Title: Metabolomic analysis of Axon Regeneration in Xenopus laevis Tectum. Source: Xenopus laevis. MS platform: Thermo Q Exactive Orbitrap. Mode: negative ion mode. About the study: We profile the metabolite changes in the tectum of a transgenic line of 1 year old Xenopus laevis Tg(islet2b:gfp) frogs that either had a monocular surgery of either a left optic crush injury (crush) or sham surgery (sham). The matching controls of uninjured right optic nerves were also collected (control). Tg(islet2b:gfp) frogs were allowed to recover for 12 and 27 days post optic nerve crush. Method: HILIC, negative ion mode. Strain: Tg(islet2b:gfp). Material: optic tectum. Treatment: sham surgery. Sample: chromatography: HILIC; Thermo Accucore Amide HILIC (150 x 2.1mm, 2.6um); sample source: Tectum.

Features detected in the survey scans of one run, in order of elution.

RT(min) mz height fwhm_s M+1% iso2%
7.69 142.928 3.5e5 6 - -
7.69 100.925 3.4e5 10 7 -
7.69 113.925 3.1e5 12 - -
7.69 229.952 3.0e5 12 - -
7.69 189.921 2.8e5 6 - -
7.69 132.899 2.6e5 6 - -
7.69 179.892 2.6e5 12 - -
7.69 137.891 2.1e5 6 - -
7.69 172.084 1.8e5 6 - -
7.69 187.941 1.7e5 10 - -
7.69 188.897 1.3e5 17 - -
7.69 150.889 1.1e5 12 - -
7.69 97.930 8.7e4 12 - -
7.69 160.918 8.7e4 7 - -
7.69 188.949 8.3e4 7 - -
7.69 100.932 7.9e4 7 - -
7.69 101.940 7.2e4 13 - -
7.69 209.068 7.1e4 8 - -
7.69 173.926 7.0e4 32 - -
7.69 307.990 6.5e4 8 - -
7.69 182.988 5.1e4 109 - -
7.69 273.021 4.7e4 10 - -
7.69 174.933 3.8e4 12 - -
7.69 190.921 3.4e4 16 - -
7.69 230.953 3.3e4 18 - -
7.70 182.022 1.8e5 47 - -
7.70 172.091 1.5e5 13 15 -
7.70 152.886 3.8e4 9 - -
7.70 318.019 3.5e4 5 - -
7.72 102.956 3.4e5 10 - -
7.72 190.928 3.4e5 4 - -
7.74 193.926 1.9e5 12 - -
7.74 105.959 1.4e5 8 - -
7.74 91.014 5.1e4 5 - -
7.76 127.000 2.2e5 10 - -
7.76 158.978 6.8e4 61 - -
7.76 91.015 6.6e4 5 - -
7.79 142.928 2.2e5 4 - -
7.79 188.971 9.8e4 81 - -
7.79 159.986 9.2e4 49 - -
